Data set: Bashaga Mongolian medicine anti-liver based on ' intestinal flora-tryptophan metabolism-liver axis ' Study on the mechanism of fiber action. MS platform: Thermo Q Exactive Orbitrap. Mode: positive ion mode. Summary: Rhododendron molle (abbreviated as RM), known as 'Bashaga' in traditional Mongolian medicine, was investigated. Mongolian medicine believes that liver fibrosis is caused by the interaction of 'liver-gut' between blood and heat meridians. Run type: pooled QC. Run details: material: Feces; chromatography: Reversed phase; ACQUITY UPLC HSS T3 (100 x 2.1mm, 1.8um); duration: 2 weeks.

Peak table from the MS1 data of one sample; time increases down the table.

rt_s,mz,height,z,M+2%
531,167.143,2.0e6,-,-
531,181.159,2.0e6,-,-
531,149.133,1.8e6,-,-
531,135.117,1.8e6,-,-
531,209.190,1.7e6,-,-
531,153.128,1.7e6,-,-
531,157.123,1.6e6,-,-
531,396.205,1.5e6,-,-
531,118.066,1.4e6,-,-
531,139.112,1.2e6,-,-
531,143.107,1.1e6,-,-
531,481.293,1.0e6,-,-
531,427.321,1.0e6,-,-
531,437.245,1.0e6,-,-
531,121.102,1.0e6,-,-
531,455.315,9.6e5,1,-
531,223.206,9.2e5,-,-
531,372.290,9.0e5,-,-
531,411.326,8.5e5,-,-
531,405.352,8.3e5,-,-
531,125.096,7.3e5,-,-
531,205.195,7.1e5,-,-
531,109.102,5.9e5,-,-
531,395.223,5.5e5,-,-
531,291.232,5.0e5,-,-
531,639.486,5.0e5,-,-
531,123.117,4.9e5,-,-
531,457.369,4.5e5,-,-
531,515.372,3.9e5,-,-
531,107.086,3.4e5,-,-
531,137.133,3.4e5,-,-
531,349.235,3.1e5,-,-
531,679.475,2.7e5,-,-
531,501.341,2.6e5,-,-
531,514.323,1.7e5,-,-
531,827.467,1.7e5,-,-
533,443.353,1.8e6,-,-
533,203.143,1.6e6,-,-
533,189.164,1.6e6,-,-
533,203.180,1.3e6,1,-
533,349.274,1.3e6,1,-
533,175.148,1.1e6,-,-
533,231.175,8.9e5,-,-
533,133.101,7.3e5,-,-
533,205.159,5.9e5,-,-
533,147.117,5.6e5,-,-
533,193.159,5.3e5,-,-
533,159.117,5.2e5,-,-
533,173.133,5.2e5,-,-
533,207.175,4.8e5,-,-
533,187.148,4.4e5,-,-
533,397.347,4.2e5,-,-
533,145.101,3.9e5,-,-
533,191.143,2.9e5,-,-
533,217.159,2.8e5,-,-
533,131.086,2.8e5,-,-
533,381.315,2.6e5,-,-
533,241.195,2.4e5,-,-
533,459.310,2.0e5,-,-
535,245.190,2.1e6,-,-
535,697.522,1.8e6,1,-
535,357.279,1.7e6,-,-
535,313.253,1.5e6,-,-
535,556.406,1.5e6,1,-
535,457.293,1.3e6,-,-
535,331.263,1.3e6,-,-
535,219.175,1.2e6,-,-
535,551.396,1.2e6,2,-
535,217.195,1.0e6,-,-
535,259.206,1.0e6,-,-
535,497.361,9.7e5,-,-
535,531.366,9.0e5,-,-
535,468.384,7.9e5,-,-
535,375.290,7.3e5,-,-
535,215.180,7.3e5,-,-
535,465.298,7.1e5,-,-
535,201.164,7.0e5,-,-
535,233.190,6.1e5,-,-
535,805.485,4.4e5,-,-
535,229.195,3.7e5,-,-
535,503.335,3.6e5,-,-
535,529.352,3.2e5,-,-
535,557.383,3.0e5,-,-
535,627.424,2.8e5,-,-
535,646.437,2.2e5,-,-
535,748.445,2.1e5,-,-
535,630.442,1.9e5,-,-
535,445.278,1.9e5,-,-
535,603.425,1.9e5,-,-
535,311.186,1.7e5,-,-
537,512.380,2.2e6,1,-
537,417.300,4.4e5,-,-
537,833.480,4.1e5,1,-
537,517.335,2.9e5,-,-
537,228.233,2.8e5,-,-
539,593.332,1.9e6,-,-
539,529.383,1.2e6,2,-
539,405.300,8.4e5,-,-
539,401.342,3.6e5,-,-
539,327.290,2.8e5,-,-
542,592.326,2.0e6,-,-
542,347.295,1.2e6,1,-
542,585.473,1.1e6,-,-
542,509.847,8.6e5,-,-
542,263.158,6.5e5,-,-
542,415.321,3.6e5,-,-
542,734.578,3.2e5,-,-
542,425.306,2.8e5,-,-
542,230.140,2.3e5,-,-
542,373.274,1.9e5,-,-
544,365.269,2.1e6,-,-
544,389.269,1.3e6,-,-
544,428.153,1.3e6,1,-
544,499.325,1.2e6,-,-
544,546.354,1.1e6,-,-
544,487.834,9.6e5,2,-
544,473.309,7.2e5,-,-
544,165.091,6.4e5,-,-
544,295.263,5.5e5,-,-
544,412.257,3.8e5,-,-
544,381.352,3.3e5,-,-
544,475.286,2.1e5,-,-
546,465.821,1.7e6,-,-
546,310.274,1.6e6,1,-
546,110.522,1.5e6,-,-
546,430.150,1.4e6,1,35
546,454.830,9.8e5,-,-
546,293.248,9.2e5,-,-
546,908.652,8.9e5,1,-
546,112.520,8.1e5,-,-
546,371.295,6.9e5,-,-
546,413.269,6.4e5,-,-
546,446.316,4.2e5,-,-
546,110.519,2.8e5,-,-
546,130.967,1.8e5,-,-
548,443.808,1.8e6,2,-
548,432.817,1.1e6,-,-
548,697.522,1.1e6,-,-
548,347.220,1.0e6,-,-
548,429.283,9.0e5,-,-
548,200.247,7.5e5,-,-
548,665.388,6.0e5,-,-
548,675.541,5.1e5,-,-
548,359.202,4.3e5,2,-
548,717.396,3.9e5,-,-
548,130.164,3.4e5,-,-
548,201.236,3.1e5,-,-
548,473.327,3.0e5,-,-
548,130.154,2.6e5,-,-
548,521.325,2.0e5,-,-
548,228.008,1.8e5,-,-
550,309.243,2.4e6,-,-
550,864.626,2.1e6,1,-
550,277.217,2.0e6,1,-
550,394.204,1.9e6,-,-
550,398.200,1.7e6,-,-
550,411.326,1.7e6,-,-
550,359.295,1.4e6,-,-
550,432.267,1.2e6,2,-
550,235.242,8.0e5,-,-
550,463.244,6.7e5,-,-
550,179.143,4.8e5,-,-
550,440.361,4.4e5,-,-
550,424.304,3.3e5,-,-
550,863.526,2.9e5,-,-
550,417.374,2.9e5,-,-
550,200.251,2.9e5,-,-
550,354.932,2.2e5,-,-
550,409.383,1.7e5,-,-
550,100.957,1.6e5,-,-
550,490.310,1.5e5,-,-
552,385.256,1.1e6,-,-
552,421.795,1.0e6,2,-
552,255.084,5.3e5,-,-
552,311.258,4.6e5,-,-
552,165.128,4.3e5,-,-
552,329.269,4.3e5,-,-
552,344.316,3.6e5,-,-
552,249.258,2.3e5,-,-
552,100.014,2.1e5,-,-
552,589.483,1.6e5,-,-
555,355.282,1.4e6,-,-
555,307.227,7.6e5,-,-
555,513.357,3.5e5,-,-
555,399.360,3.4e5,-,-
557,501.340,2.4e6,-,-
557,175.148,2.3e6,-,-
557,191.180,2.3e6,-,-
557,245.190,2.3e6,-,-
557,149.133,2.2e6,-,-
557,205.159,2.1e6,-,-
557,737.502,1.9e6,1,-
557,133.101,1.8e6,-,-
557,315.269,1.7e6,-,-
557,161.133,1.7e6,-,-
557,119.086,1.6e6,-,-
557,629.475,1.6e6,1,-
557,275.237,1.6e6,-,-
557,147.117,1.6e6,-,-
557,163.148,1.5e6,-,-
557,187.148,1.5e6,-,-
557,318.695,1.4e6,-,-
557,497.361,1.4e6,-,-
557,631.454,1.4e6,-,-
557,629.440,1.4e6,1,-
557,193.159,1.3e6,-,-
557,159.117,1.3e6,-,-
557,261.222,1.3e6,-,-
557,205.195,1.2e6,-,-
557,135.117,1.2e6,-,-
557,781.529,1.1e6,1,-
557,109.102,1.1e6,-,-
557,271.206,1.1e6,-,-
557,285.222,1.1e6,-,-
557,227.180,1.0e6,-,-
557,235.206,1.0e6,-,-
557,121.102,1.0e6,-,-
557,257.190,9.9e5,-,-
557,145.101,9.9e5,-,-
557,531.366,9.8e5,-,-
557,300.290,9.6e5,-,-
557,231.175,9.6e5,-,-
557,231.211,9.5e5,-,-
557,313.253,9.5e5,-,-
557,173.133,9.1e5,-,-
557,257.227,9.1e5,-,-
557,395.368,8.7e5,-,-
557,647.449,8.4e5,-,-
557,414.382,8.4e5,-,-
557,467.314,8.4e5,-,-
557,645.435,8.2e5,-,-
557,111.081,7.4e5,-,-
557,442.344,7.1e5,-,-
557,529.337,6.6e5,-,-
557,459.384,6.6e5,-,-
557,273.222,6.6e5,-,-
557,417.337,6.6e5,-,-
557,131.086,6.4e5,-,-
557,123.117,6.2e5,-,-
557,179.180,6.2e5,-,-
557,488.311,6.0e5,-,-
557,255.211,5.7e5,-,-
557,369.316,5.5e5,-,-
557,461.324,5.5e5,-,-
557,243.211,5.2e5,-,-
557,318.197,4.9e5,-,-
557,271.242,4.8e5,-,-
557,499.377,4.7e5,-,-
557,661.465,4.4e5,-,-
557,269.227,4.4e5,-,-
557,627.423,4.3e5,-,-
557,107.086,4.3e5,-,-
557,275.201,4.3e5,-,-
557,151.112,3.8e5,-,-
557,299.237,3.5e5,-,-
557,139.112,3.5e5,-,-
557,543.367,3.4e5,-,-
557,890.568,3.4e5,-,-
557,558.385,3.1e5,-,-
557,891.522,3.0e5,-,-
557,457.295,2.6e5,-,-
557,165.164,2.5e5,-,-
561,499.324,2.2e6,1,-
561,336.275,1.2e6,-,-
561,693.476,1.1e6,1,-
561,403.284,9.8e5,-,-
561,501.356,8.8e5,-,-
561,341.230,8.2e5,-,-
561,746.526,4.7e5,-,-
561,671.494,4.5e5,-,-
561,393.286,3.5e5,-,-
561,157.989,1.6e5,-,-
563,413.378,2.4e6,-,-
563,550.387,2.3e6,1,-
563,429.337,2.1e6,1,-
563,280.264,1.9e6,-,-
563,649.449,1.4e6,1,-
563,403.357,1.3e6,-,-
563,406.332,1.2e6,-,-
563,525.340,1.1e6,-,-
563,702.500,9.6e5,-,-
563,388.223,7.7e5,2,-
563,775.438,6.6e5,-,-
563,498.364,5.8e5,-,-
563,627.469,4.3e5,-,-
563,479.277,4.1e5,-,-
563,471.273,3.0e5,-,-
563,461.363,2.9e5,-,-
563,423.326,2.2e5,-,-
563,572.366,1.8e5,-,-
563,806.488,1.8e5,-,-
563,417.373,1.7e5,-,-
563,573.317,1.5e5,-,-
565,237.221,7.9e5,-,-
565,605.423,7.4e5,-,-
565,373.311,7.0e5,-,-
565,490.362,5.7e5,-,-
565,583.442,5.1e5,-,-
565,453.261,4.7e5,-,-
565,367.336,2.3e5,-,-
565,393.299,1.6e5,-,-
567,455.352,1.9e6,1,-
567,269.248,1.5e6,-,-
567,423.290,8.6e5,-,-
567,397.311,7.9e5,-,-
567,269.284,7.1e5,-,-
567,307.263,6.5e5,-,-
567,354.373,4.3e5,-,-
567,435.251,2.5e5,-,-
567,493.255,2.2e5,-,-
567,589.447,2.2e5,-,-
570,391.321,1.5e6,1,-
570,353.267,1.1e6,-,-
570,658.474,9.9e5,1,-
570,561.397,9.8e5,1,-
570,358.295,7.0e5,-,-
570,480.321,6.8e5,-,-
570,481.329,5.7e5,-,-
570,125.091,4.9e5,-,-
570,123.079,4.6e5,-,-
570,336.326,3.5e5,-,-
570,776.441,2.9e5,-,-
570,114.128,2.6e5,-,-
572,393.352,9.0e5,-,-
572,399.326,5.5e5,-,-
572,228.232,2.6e5,-,-
574,425.342,2.0e6,1,-
574,614.447,1.3e6,1,-
574,387.289,6.4e5,-,-
574,412.365,4.7e5,-,-
574,435.347,4.4e5,-,-
574,417.336,4.2e5,-,-
574,282.279,2.7e5,-,-
574,440.324,2.7e5,-,-
574,670.365,1.9e5,-,-
576,437.363,2.4e6,1,-
576,481.366,2.3e6,-,-
576,441.298,2.0e6,1,-
576,385.293,1.9e6,-,-
576,473.346,1.9e6,-,-
576,437.303,1.5e6,-,-
576,455.315,1.3e6,1,-
576,426.274,1.2e6,-,-
576,205.106,1.1e6,-,-
576,517.372,1.1e6,-,-
576,419.352,1.1e6,-,-
576,415.321,1.0e6,-,-
576,389.305,1.0e6,-,-
576,401.342,9.1e5,-,-
576,397.343,9.1e5,-,-
576,459.346,8.8e5,-,-
576,457.330,6.5e5,-,-
576,413.342,4.4e5,-,-
576,556.530,3.9e5,-,-
576,781.528,3.7e5,-,-
576,483.345,3.5e5,-,-
576,368.425,3.2e5,-,-
576,454.293,2.9e5,-,-
576,454.338,2.8e5,-,-
576,554.515,2.4e5,-,-
576,304.300,2.2e5,-,-
576,447.347,2.0e5,-,-
578,379.285,2.1e6,1,-
578,206.106,2.0e6,-,-
578,303.232,1.9e6,-,-
578,319.285,1.9e6,-,-
578,497.325,1.9e6,1,-
578,265.253,1.7e6,-,-
578,175.148,1.4e6,-,-
578,118.066,1.4e6,-,-
578,341.267,1.4e6,-,-
578,179.180,1.3e6,-,-
578,188.001,1.3e6,-,-
578,246.132,1.2e6,-,-
578,380.337,1.1e6,-,-
578,161.133,1.1e6,-,-
578,163.148,9.5e5,-,-
578,461.288,9.1e5,2,-
578,200.228,8.3e5,-,-
578,123.117,8.0e5,-,-
578,135.117,7.9e5,-,-
578,411.287,7.7e5,-,-
578,109.102,7.5e5,-,-
578,398.242,6.9e5,-,-
578,121.102,6.9e5,-,-
578,511.130,6.3e5,-,-
578,297.242,5.9e5,-,-
578,371.295,5.9e5,-,-
578,336.311,5.7e5,-,-
578,137.133,5.2e5,-,-
578,520.385,4.9e5,-,-
578,215.984,3.6e5,-,-
578,174.957,3.6e5,-,-
578,465.166,3.4e5,-,-
578,464.284,3.0e5,-,-
578,453.335,2.7e5,-,-
578,855.461,2.4e5,-,-
578,165.128,2.2e5,-,-
578,172.170,2.1e5,-,-
578,528.318,1.9e5,-,-
